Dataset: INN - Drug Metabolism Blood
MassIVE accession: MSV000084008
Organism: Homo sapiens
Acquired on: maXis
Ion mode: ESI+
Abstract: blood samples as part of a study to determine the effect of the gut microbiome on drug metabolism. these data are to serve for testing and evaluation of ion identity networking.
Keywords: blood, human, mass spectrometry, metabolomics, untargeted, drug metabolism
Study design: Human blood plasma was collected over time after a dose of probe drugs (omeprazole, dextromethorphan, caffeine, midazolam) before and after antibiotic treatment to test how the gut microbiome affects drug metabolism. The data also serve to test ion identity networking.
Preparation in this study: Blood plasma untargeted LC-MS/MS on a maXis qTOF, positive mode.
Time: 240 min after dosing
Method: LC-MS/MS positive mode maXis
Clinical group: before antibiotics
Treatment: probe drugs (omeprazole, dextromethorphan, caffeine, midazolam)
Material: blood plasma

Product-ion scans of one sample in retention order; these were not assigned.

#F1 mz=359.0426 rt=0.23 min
[359.0409,999]
[269.0475,214]
[301.0400,90]
[199.9899,63]
[112.8935,63]
[226.0046,59]
[315.0474,54]
[255.0275,46]
[98.9212,42]
[300.0091,41]
[232.8885,34]
[172.9879,33]
[268.9731,31]
[341.1204,25]

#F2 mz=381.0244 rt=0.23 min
[203.0536,999]
[381.0222,474]
[80.9490,255]
[256.8206,217]
[266.8520,155]
[255.0285,152]
[196.8655,144]
[198.8590,141]
[214.8903,127]
[82.9455,125]
[138.9082,122]
[206.8917,113]
[153.9853,105]
[204.0573,92]

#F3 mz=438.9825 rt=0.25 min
[403.0065,999]
[381.0233,386]
[80.9485,321]
[82.9444,159]
[198.8609,155]
[293.0925,154]
[196.8659,141]
[256.8168,123]
[398.9994,116]
[138.9037,100]
[200.8555,98]
[404.0116,97]
[222.8832,92]
[199.9944,88]

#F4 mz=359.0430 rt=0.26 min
[359.0430,999]
[269.0478,189]
[301.0388,84]
[199.9888,53]
[315.0518,51]
[270.0527,32]
[255.0341,24]
[257.0525,24]
[204.0260,22]
[256.0414,17]
[341.0367,17]
[302.0449,15]
[243.0309,14]
[258.0470,12]

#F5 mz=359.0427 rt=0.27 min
[359.0428,999]
[269.0467,149]
[204.0216,72]
[287.0576,62]
[301.0363,48]
[315.0503,48]
[132.0033,39]
[243.0298,39]
[255.0318,38]
[341.0365,32]
[283.0386,23]
[199.9902,23]
[257.0492,22]
[297.0327,21]

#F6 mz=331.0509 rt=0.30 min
[331.0530,999]
[287.0535,310]
[305.0673,165]
[261.0786,141]
[225.0514,111]
[288.0613,58]
[269.0397,57]
[243.0682,56]
[213.0568,54]
[125.1051,49]
[235.0989,48]
[303.0336,46]
[185.9990,44]
[211.0659,41]

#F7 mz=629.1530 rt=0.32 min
[337.0612,999]
[629.1551,136]
[338.0637,120]
[315.0779,112]

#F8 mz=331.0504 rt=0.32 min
[331.0511,999]
[305.0626,162]
[287.0513,151]
[243.0600,118]
[269.0441,50]
[261.0752,45]
[225.0618,43]
[172.0275,42]
[289.0354,39]
[181.0668,36]
[306.0730,35]
[170.0176,32]
[248.0141,31]
[200.0219,30]

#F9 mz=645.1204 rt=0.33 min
[353.0308,999]
[315.0749,169]
[359.0409,115]
[354.0309,92]
[354.0714,73]
[481.0093,67]
[213.0043,62]
[293.0932,57]
[374.9550,53]
[375.0014,45]
[355.0037,39]
[418.9854,38]
[356.0259,37]
[396.9563,37]

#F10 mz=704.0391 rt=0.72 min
[644.0094,999]
[645.0233,283]
[643.8722,87]
[84.0832,79]
[512.7968,72]
[375.0055,70]
[210.0501,68]
[211.0503,68]
[642.9156,68]
[539.9229,66]
[502.0461,57]
[644.1614,45]
[480.0775,43]
[558.8059,43]

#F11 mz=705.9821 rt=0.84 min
[644.0095,999]
[644.9727,169]
[154.0600,116]
[645.0287,98]
[502.0945,89]
[522.8290,69]
[459.6877,67]
[262.9233,65]
[380.9274,65]
[570.3094,58]
[246.9135,44]
[637.8289,40]
[304.9559,38]
[440.9276,36]

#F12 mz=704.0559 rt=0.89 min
[644.0109,999]
[645.0113,223]
[594.9263,132]
[643.9512,52]
[84.0826,50]
[603.7478,46]
[82.9443,40]
[274.8248,39]
[626.9391,35]
[562.7454,30]
[347.9272,29]
[481.0734,29]
[570.8726,24]
[644.8535,22]

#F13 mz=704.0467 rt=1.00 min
[644.0123,999]
[645.0076,193]
[602.0215,117]
[646.0370,65]
[616.9091,63]
[266.9167,52]
[440.9665,49]
[665.0153,46]
[286.9922,43]
[614.8300,43]
[702.2456,43]
[494.8047,40]
[639.9733,40]
[678.9846,40]

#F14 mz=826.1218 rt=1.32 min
[622.0320,999]
[249.0606,177]
[623.0157,139]
[540.0188,134]
[205.0975,121]
[188.1236,113]
[477.9816,110]
[135.0002,108]
[188.0698,108]
[208.0923,92]
[621.9606,85]
[664.9417,85]
[643.9935,82]
[709.0843,77]

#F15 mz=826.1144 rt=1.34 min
[622.0282,999]
[188.0701,259]
[205.0936,231]
[623.0161,99]
[620.3084,66]
[206.0974,65]
[705.9797,63]
[623.0607,62]
[471.0623,55]
[453.0253,50]
[388.9610,49]
[145.0381,45]
[480.5552,45]
[724.7804,43]

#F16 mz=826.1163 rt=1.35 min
[622.0254,999]
[205.0921,249]
[623.0261,131]
[188.0687,84]
[644.0074,54]
[544.0640,50]
[640.8909,42]
[557.6566,39]
[627.1926,36]
[692.8839,36]
[146.0618,32]
[350.9943,32]
[810.0899,31]
[477.9692,28]

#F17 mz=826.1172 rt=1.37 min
[622.0260,999]
[205.0995,148]
[188.0722,104]
[623.0338,89]
[249.0600,65]
[452.8997,54]
[644.0070,50]
[737.0167,47]
[531.8978,40]
[203.0542,38]
[287.9509,37]
[118.0858,36]
[170.0595,35]
[694.1606,35]

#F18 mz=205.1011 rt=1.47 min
[188.0701,999]
[146.0594,325]
[189.0738,122]
[118.0639,66]
[144.0816,41]
[170.0560,35]
[147.0623,34]
[159.0900,33]
[132.0789,22]

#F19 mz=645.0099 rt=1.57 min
[645.0195,999]
[469.0000,366]
[524.8610,294]
[301.0015,276]
[602.0120,241]
[234.8967,214]
[397.0012,178]
[496.7181,169]
[284.8459,161]

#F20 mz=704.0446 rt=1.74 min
[644.0140,999]
[645.0096,111]
[645.0510,111]
[175.0333,79]
[580.0151,66]
[646.0113,64]
[582.7377,51]
[316.9550,44]
[475.0447,44]
[634.0414,41]
[522.9814,39]
[599.1451,38]
[602.8436,38]
[402.8816,32]

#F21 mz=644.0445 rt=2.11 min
[405.9277,999]
[224.8754,974]
[83.0221,874]
[566.9158,874]
[432.9525,824]
[641.9996,699]
[577.5299,624]
[578.7003,599]
[603.0217,500]
[567.9184,449]
[641.4962,424]
[466.8884,399]

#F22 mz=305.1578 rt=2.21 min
[305.1540,999]
[251.9793,111]
[166.0893,98]
[205.9882,55]

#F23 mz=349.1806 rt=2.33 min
[349.1798,999]
[232.9816,95]
[304.0169,95]
[298.0611,80]
[199.0286,78]
[298.0003,78]
[226.9705,73]
[347.1796,70]
[228.9658,60]
[167.0906,45]

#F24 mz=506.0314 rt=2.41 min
[506.0280,999]
[159.0910,206]
[459.9095,184]
[425.7329,147]
[223.1552,140]
[110.0722,137]
[444.7797,134]
[180.0925,131]
[496.5988,128]
[479.2628,119]
[175.1167,115]
[270.1747,115]
[433.7559,112]
[201.1213,109]

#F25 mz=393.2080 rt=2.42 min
[393.2081,999]
[287.1467,127]
[348.0049,94]
[288.9597,68]
[391.1890,68]
[290.7842,62]
[305.0552,62]
[307.8496,53]
[324.9964,50]

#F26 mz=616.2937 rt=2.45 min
[540.0004,999]
[229.9237,795]
[351.9579,662]
[167.9347,493]
[245.9753,493]
[287.9440,481]
[181.0805,445]
[189.9400,445]
[391.9870,445]
[146.1272,409]
[161.0180,409]
[203.0606,409]
[243.9378,409]
[250.9119,409]

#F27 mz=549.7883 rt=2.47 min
[549.7887,999]
[296.1537,122]
[110.0724,117]
[324.1416,85]
[175.1232,58]
[281.1335,58]
[372.0550,58]
[417.6820,58]
[452.2102,57]
[518.8317,57]
[272.1583,50]
[326.1431,47]
[541.2951,47]
[530.7913,44]

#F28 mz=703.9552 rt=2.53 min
[644.0119,999]
[645.0162,172]
[173.1297,129]
[317.2086,90]
[140.0403,88]
[460.7983,84]
[197.1357,76]
[268.9002,65]
[115.0877,61]
[581.0706,61]
[609.3284,59]
[155.0783,57]
[385.2259,55]
[413.8893,55]

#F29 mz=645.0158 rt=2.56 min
[645.0139,999]
[280.9698,323]
[374.1274,308]
[262.9560,278]
[247.9649,256]
[302.9517,240]
[522.9014,218]
[262.9274,188]
[501.0780,188]
[382.9698,180]
[523.2400,173]
[544.7799,173]
[321.7217,165]
[510.8562,158]

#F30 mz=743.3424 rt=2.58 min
[743.3481,999]
[497.1998,331]
[240.1286,327]
[737.6729,253]
[738.3367,231]
[738.0071,228]
[504.7667,224]
[647.8211,220]
[456.2500,173]
[337.1474,162]
[640.7864,162]
[672.9803,158]
[214.1275,151]
[466.2402,140]

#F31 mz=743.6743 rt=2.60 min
[743.6760,999]
[382.1622,253]
[594.4000,239]
[455.7628,209]
[666.9319,204]
[267.1464,184]
[492.8116,184]
[737.6608,179]
[592.8995,174]
[655.6265,169]
[731.9980,169]
[539.7504,164]
[566.2138,164]
[738.3564,164]

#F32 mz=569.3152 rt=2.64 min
[569.3165,999]
[133.0855,109]
[127.0896,106]
[228.1357,98]
[87.0995,90]
[536.7068,90]
[527.7164,87]
[302.9252,85]
[449.1644,80]
[447.6985,77]
[313.2057,74]
[439.0061,74]
[516.2540,74]
[274.8899,72]

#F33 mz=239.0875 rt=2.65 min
[239.0907,999]
[192.0951,63]
[203.9349,40]
[156.0327,29]

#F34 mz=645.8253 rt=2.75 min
[644.0112,999]
[605.8826,118]
[637.7197,116]
[556.4101,113]
[333.0851,108]
[522.8891,102]
[153.0997,94]
[239.1543,92]
[386.2045,92]
[542.8418,92]
[322.2244,89]
[512.4986,89]
[463.8955,86]
[544.9824,86]

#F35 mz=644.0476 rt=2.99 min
[508.3559,999]
[446.2104,840]
[511.9915,840]
[448.9397,739]
[452.7882,719]
[232.1294,679]
[635.9163,659]
[286.8871,639]
[455.1033,639]
[492.8729,619]
[417.0076,540]
[418.9725,540]
[625.1614,520]
[627.6512,500]

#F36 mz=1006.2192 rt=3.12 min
[644.0083,999]
[645.0237,152]
[1004.6663,126]
[942.4789,116]
[856.6774,111]
[865.8519,108]
[645.1756,95]
[842.1979,95]
[866.9112,95]
[941.8285,95]
[476.1868,93]
[746.7899,93]
[253.1366,85]
[385.2072,85]

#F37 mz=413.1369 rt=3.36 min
[142.9377,999]
[413.1364,206]
[411.3062,113]
[141.0108,92]
[349.0467,54]
[317.0699,52]
[144.9321,50]
[202.9764,49]
[325.6587,49]
[328.8813,49]
[137.0556,47]
[279.1991,44]
[239.1956,43]
[145.1008,37]

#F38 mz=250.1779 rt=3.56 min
[250.1767,999]
[188.9399,138]
[83.0249,112]

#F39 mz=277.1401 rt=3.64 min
[277.1394,999]
[233.0752,78]
[117.0358,72]
[216.9975,66]
[230.9446,55]
[212.9425,33]

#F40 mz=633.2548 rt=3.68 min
[633.2533,999]
[299.1401,434]
[317.1133,175]
[427.1469,175]
[205.1015,155]
[210.1451,152]
[409.1377,143]
[454.2642,131]
[557.2492,131]
[172.0769,125]
[554.6545,125]
[316.1288,107]
[438.9305,107]
[576.3237,107]

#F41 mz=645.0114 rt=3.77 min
[299.1353,999]
[602.9893,975]
[138.9028,877]
[591.9701,853]
[500.5469,804]
[520.9464,707]
[316.9428,682]
[340.9980,682]
[395.0442,682]
[464.7504,658]
[159.1036,585]
[539.6952,585]
[555.0974,585]
[600.9304,536]

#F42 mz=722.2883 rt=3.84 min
[299.1400,999]
[418.1414,509]
[704.2769,364]
[406.1497,255]
[323.1145,161]
[419.1449,135]
[546.0908,129]
[83.0218,126]
[130.9674,119]
[287.1400,119]
[501.9142,116]
[626.9563,113]
[383.1730,110]
[512.9298,110]

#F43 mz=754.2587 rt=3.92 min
[299.1376,999]
[584.2629,828]
[585.2631,574]
[450.1245,290]
[286.1274,234]
[341.1783,195]
[329.0999,185]
[621.1173,148]
[586.2622,145]
[300.1409,139]
[468.1409,135]
[624.3436,135]
[754.2678,125]
[452.1954,119]

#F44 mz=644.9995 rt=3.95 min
[239.0798,999]
[603.0360,953]
[547.3284,908]
[323.9409,817]
[375.0218,772]
[410.9406,727]
[200.9471,681]
[264.9762,681]
[273.8383,658]
[287.1178,613]
[404.8800,568]
[137.0006,545]
[408.8512,545]
[569.7575,522]

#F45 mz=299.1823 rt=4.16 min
[299.1798,999]
[254.1821,90]
[147.9415,87]
[282.2773,87]
[109.1017,66]
[257.0725,57]
[295.8826,45]
[253.1705,38]

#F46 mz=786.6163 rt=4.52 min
[184.0716,999]
[786.6129,345]
[299.1383,158]
[784.5885,155]
[695.8160,148]
[201.1303,142]
[531.7132,135]
[540.7556,126]
[560.9332,119]
[623.7657,110]
[724.5847,110]
[528.6304,106]
[677.7031,106]
[460.0540,93]

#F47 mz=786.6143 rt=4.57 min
[184.0735,999]
[786.6091,352]
[185.0832,156]
[671.3491,120]
[433.2163,99]
[784.6052,80]
[765.3917,76]
[416.1865,71]
[560.9734,71]
[420.1819,68]
[397.0782,64]
[438.7621,61]
[700.6679,61]
[783.6160,61]

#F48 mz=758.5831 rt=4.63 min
[184.0729,999]
[758.5728,587]
[630.0676,78]
[185.1301,73]
[674.9485,73]
[342.8965,70]
[145.0485,66]
[734.1539,66]
[479.8332,64]
[185.0799,62]
[538.8842,61]
[672.4890,59]
[369.8768,57]
[399.3419,54]

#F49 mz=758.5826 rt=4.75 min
[184.0712,999]
[758.5766,662]
[186.0737,79]
[587.6747,79]
[585.7614,72]
[693.6328,72]
[372.3396,68]
[587.7313,68]
[513.2289,62]
[667.0644,62]
[297.9182,54]
[639.0142,54]
[665.9119,54]
[666.7041,52]

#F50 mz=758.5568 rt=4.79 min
[184.0726,999]
[758.5590,280]
[401.0579,60]
[322.8055,50]
[480.7022,50]
[529.1677,48]
[564.9606,48]
[125.0023,46]
[133.9699,46]
[335.2160,45]
[571.8010,43]
[447.2143,41]
[450.8747,41]
[469.8293,41]

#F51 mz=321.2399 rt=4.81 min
[321.2362,999]
[319.2276,196]
[192.8783,69]
[283.0384,59]
[165.0924,57]
[238.8731,49]
[192.8353,45]

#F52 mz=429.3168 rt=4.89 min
[429.3158,999]
[311.2934,370]
[130.0964,120]
[333.0277,85]
[376.3205,83]
[312.9899,78]
[202.9783,76]
[311.1519,76]
[309.2724,74]
[265.2623,71]
[220.9433,69]
[244.0660,60]
[254.8235,53]
[427.3611,48]

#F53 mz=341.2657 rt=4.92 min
[341.2656,999]
[158.9708,107]
[292.9266,92]
[337.1792,92]
[141.0711,86]
[282.2462,78]
[190.8489,75]
[325.1310,75]
[203.1062,63]
[322.2789,55]

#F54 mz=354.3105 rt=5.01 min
[331.3009,999]
[313.2929,537]
[117.0730,256]
[332.3044,203]
[349.3117,143]
[149.0790,121]
[97.0125,104]
[164.9162,99]
[174.9091,99]
[75.0281,94]
[147.0807,82]
[296.2769,82]
[131.0892,75]
[99.0630,73]

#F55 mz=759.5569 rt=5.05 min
[184.0730,999]
[185.0800,57]
[412.7711,25]
[540.9821,23]
[756.3894,23]
[303.1126,21]

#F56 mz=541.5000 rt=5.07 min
[541.5032,999]
[523.4839,155]
[273.1842,134]
[298.9696,129]
[146.1073,117]
[80.9470,102]
[330.8909,93]
[524.5065,91]
[275.2810,88]
[288.9189,85]
[374.2269,85]
[272.8984,82]
[284.7997,82]
[373.1530,82]

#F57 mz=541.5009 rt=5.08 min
[541.5010,999]
[408.7552,96]
[425.3052,96]
[295.1540,91]
[485.2459,91]
[80.9502,89]
[279.2334,89]
[357.8490,89]
[282.2975,86]
[390.8341,86]
[272.2252,82]
[349.2785,77]
[254.2343,74]
[195.0660,72]

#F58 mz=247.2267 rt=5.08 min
[124.0857,999]
[212.1464,163]
[148.0830,113]
[203.1332,113]
[107.9642,102]
[222.8536,102]
[125.0928,52]

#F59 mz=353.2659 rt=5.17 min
[353.2711,999]
[331.3029,792]
[313.2898,349]
[332.3008,172]
[117.0719,135]
[75.0310,117]
[147.0824,94]
[314.2834,93]
[317.9721,74]
[99.0613,73]
[333.3006,73]
[95.0159,72]
[196.8655,63]
[254.8611,63]

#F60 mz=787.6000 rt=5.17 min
[184.0723,999]
[787.6046,122]
[784.5690,47]
[185.0736,35]

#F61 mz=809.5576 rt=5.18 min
[184.0729,999]
[809.5682,240]
[806.5618,83]
[146.9789,82]
[185.0748,72]
[749.5185,70]
[86.0963,57]
[625.5076,56]
[353.2688,50]
[691.0294,47]
[593.8487,43]
[623.5989,40]
[627.5319,37]
[806.4477,36]

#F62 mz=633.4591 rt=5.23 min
[633.4555,999]
[346.2431,130]
[571.2424,112]
[337.1937,99]
[291.1922,87]
[624.8661,87]
[160.9013,76]
[213.9762,74]
[311.2933,74]
[585.2325,74]
[631.4608,74]
[330.2804,69]
[439.0477,69]
[240.8515,64]

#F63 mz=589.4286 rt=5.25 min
[587.5488,999]
[589.4253,566]
[301.1413,101]
[452.2745,70]
[404.7330,55]
[493.2368,55]
[574.2333,50]
[571.4189,47]
[575.4993,47]
[575.5546,45]
[281.1662,44]
[343.2148,44]
[236.9306,42]
[310.1453,42]

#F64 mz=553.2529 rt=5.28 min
[553.2549,999]
[551.6299,343]
[550.6371,327]
[239.1643,138]
[311.2999,113]
[550.4574,106]
[267.0727,99]
[255.1346,97]
[280.9094,81]
[373.2985,81]
[435.1124,81]
[359.2507,68]
[545.3707,68]
[434.2336,65]

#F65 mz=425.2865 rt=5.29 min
[425.2858,999]
[327.9352,104]
[237.1023,90]
[335.1846,70]
[194.0802,63]
[223.0896,59]
[187.9691,57]
[189.0149,53]
[301.0763,53]
[411.2601,49]
[187.0268,45]
[423.2371,41]
[362.9978,33]

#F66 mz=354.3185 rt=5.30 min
[331.3032,999]
[354.3167,502]
[313.2909,270]
[332.3104,182]
[131.0899,119]
[349.3134,110]
[117.0744,95]
[77.0040,92]
[336.3173,90]
[75.0249,81]
[147.0846,75]
[155.1025,74]
[147.0639,60]
[145.1040,59]

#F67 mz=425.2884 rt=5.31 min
[425.2838,999]
[377.3461,109]
[241.0799,94]
[136.0063,81]
[340.8688,81]
[184.8931,73]
[353.2722,60]
[203.1285,57]
[405.3254,52]
[215.8883,44]

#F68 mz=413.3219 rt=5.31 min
[413.3201,999]
[380.2678,104]
[393.3348,104]
[147.0797,97]
[405.2733,88]
[405.0530,84]
[353.2755,78]
[115.9634,76]
[97.0674,69]
[297.1329,65]
[358.2382,60]
[90.9770,58]
[82.0266,54]
[174.9878,52]

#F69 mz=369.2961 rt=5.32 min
[184.1179,999]
[207.1053,888]
[329.1223,755]
[101.0601,599]
[325.3228,577]
[324.3267,466]

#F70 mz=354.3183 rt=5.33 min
[331.3032,999]
[332.3027,238]
[354.3148,210]
[313.2882,197]
[295.2761,170]
[75.0280,130]
[147.0843,113]
[129.0720,105]
[95.0163,95]
[314.2926,95]
[117.0713,80]
[228.7715,78]
[99.0644,72]
[77.0075,69]

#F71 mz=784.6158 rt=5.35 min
[184.0731,999]
[185.0764,44]
[782.5698,36]
[781.5535,26]

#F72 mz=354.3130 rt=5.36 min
[331.3023,999]
[332.3119,381]
[107.0535,157]
[147.0842,125]
[349.3063,103]
[75.0271,91]
[189.1722,91]
[251.2922,83]
[229.2003,77]
[95.0171,75]
[312.2800,75]
[313.2982,71]
[81.0009,69]
[317.8274,69]

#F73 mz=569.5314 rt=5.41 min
[569.5348,999]
[551.5131,74]
[317.2494,54]
[311.3159,37]
[552.5229,36]
[310.3044,34]
[295.2721,33]
[283.2803,28]
[131.0867,23]
[284.2937,22]
[134.0287,21]
[282.2589,20]
[384.2280,18]
[531.4080,17]

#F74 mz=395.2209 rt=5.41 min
[349.1878,999]
[353.2833,699]
[313.1679,605]
[367.2065,520]
[331.1765,476]
[174.9888,385]
[332.1850,373]
[372.1983,344]
[209.0824,338]
[368.1970,303]
[350.1895,276]
[315.1619,270]
[333.1674,261]
[351.1789,247]

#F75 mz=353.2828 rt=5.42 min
[331.3015,999]
[93.0341,239]
[121.0662,210]
[351.2383,197]
[285.2630,193]
[349.1841,185]
[313.1738,176]
[175.0216,168]
[111.0072,164]
[332.3092,155]
[142.9415,151]
[297.2903,151]
[95.0140,147]
[279.1486,147]

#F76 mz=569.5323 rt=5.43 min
[569.5339,999]
[551.5201,73]
[552.5242,43]
[566.5693,37]
[283.2770,35]
[317.2465,22]
[313.2932,20]
[322.2689,19]
[327.3422,19]
[300.3117,18]
[567.5634,18]
[567.3963,18]
[299.2410,16]
[117.0379,15]

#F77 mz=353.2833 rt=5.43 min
[331.3041,999]
[332.3068,570]
[147.0844,381]
[295.2792,287]
[349.8304,193]
[351.1871,185]
[117.0742,174]
[75.0263,171]
[313.1653,167]
[77.0051,145]
[112.0639,138]
[131.0865,138]
[313.2556,138]
[101.0413,134]

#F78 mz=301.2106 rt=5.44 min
[301.2114,999]
[258.2478,165]
[259.2558,57]
[96.0911,38]
[257.2531,29]
[240.2520,28]
[276.2557,28]
[97.1016,27]
[202.1854,25]
[81.0680,21]
[283.1450,19]
[245.1844,18]
[173.7908,17]
[299.1890,17]

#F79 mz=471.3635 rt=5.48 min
[471.3673,999]
[190.8998,153]
[310.1315,123]
[307.1052,94]
[249.1080,91]
[437.2881,88]
[299.1282,86]
[235.9622,83]
[202.0780,78]
[364.7425,75]
[275.0508,72]
[146.9129,70]
[469.1053,70]
[469.2277,64]

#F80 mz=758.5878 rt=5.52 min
[184.0729,999]
[758.5798,318]
[185.0755,76]
[330.7907,35]
[755.4623,35]
[496.3443,32]
[509.6940,27]
[147.0627,25]
[693.3312,25]
[396.2586,24]
[420.7424,22]
[381.2831,20]

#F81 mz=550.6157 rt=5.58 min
[381.3024,999]
[235.2164,862]
[230.1612,803]
[431.2194,803]
[548.6117,647]
[128.9445,627]
[137.0989,627]
[547.3898,608]
[505.1482,588]
[150.1326,568]
[506.1581,568]
[548.3039,568]
[137.1327,549]
[312.1253,549]

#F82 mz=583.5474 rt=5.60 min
[583.5551,999]
[315.2298,299]
[343.3721,170]
[109.9705,166]
[526.9301,158]
[558.9971,146]
[381.8377,142]
[519.2357,142]
[581.3605,142]
[316.2212,133]
[349.3180,129]
[333.1617,121]
[453.2460,121]
[451.2025,117]

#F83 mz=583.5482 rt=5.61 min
[583.5466,999]
[563.4565,180]
[312.7679,172]
[581.3619,153]
[123.1211,149]
[417.1574,145]
[223.0932,133]
[289.2146,133]
[299.1392,129]
[228.1375,125]
[565.5256,125]
[460.4294,121]
[255.0871,114]
[489.3432,114]

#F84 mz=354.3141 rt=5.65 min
[331.3037,999]
[354.3169,551]
[313.2917,246]
[332.3081,170]
[99.0639,130]
[349.3153,125]
[312.1844,109]
[75.0257,102]
[99.1194,102]
[80.9490,100]
[197.1704,98]
[314.3050,88]
[95.0170,86]
[197.2284,86]

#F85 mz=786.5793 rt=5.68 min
[184.0726,999]
[784.5864,112]
[185.0749,69]

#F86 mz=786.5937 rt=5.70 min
[184.0726,999]
[786.6039,264]
[784.5873,135]
[185.0760,80]
[783.5857,40]

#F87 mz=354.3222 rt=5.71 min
[331.3035,999]
[77.0060,354]
[313.2931,318]
[131.0861,213]
[129.0721,177]
[332.3050,177]
[314.2994,171]
[135.0839,135]
[75.0267,132]
[265.2326,123]
[252.2742,120]
[254.1063,120]
[314.2676,120]
[112.1210,114]

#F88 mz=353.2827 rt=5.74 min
[353.2810,999]
[95.0177,175]
[313.2861,142]
[331.3039,131]
[117.0732,129]
[267.1527,98]
[351.1801,85]
[75.0257,79]
[295.2832,77]
[193.0825,71]
[240.0288,69]
[137.0197,62]
[151.0705,62]
[307.2965,56]

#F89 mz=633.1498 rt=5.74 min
[633.1545,999]
[373.1017,139]
[344.1113,98]
[357.0623,76]
[355.0714,72]
[631.4422,71]
[446.1267,66]
[331.0881,62]
[353.2176,58]
[353.2927,58]
[332.1027,53]
[375.0922,50]
[299.0828,48]
[374.0859,46]

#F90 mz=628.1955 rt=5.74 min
[331.1024,999]
[371.1037,438]
[223.0661,345]
[343.1029,340]
[355.0685,272]
[372.1033,211]
[373.1076,194]
[281.0522,149]
[332.1120,145]
[356.0664,133]
[359.0276,104]
[336.1548,96]
[341.0209,96]
[286.0234,94]

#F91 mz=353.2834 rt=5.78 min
[353.2821,999]
[331.3050,179]
[117.0808,40]
[151.1482,40]
[124.0858,38]
[107.0541,34]
[239.2111,33]
[113.0764,31]
[321.1623,29]
[195.1418,28]
[295.2816,27]
[351.2390,25]
[147.0838,24]
[310.3488,23]
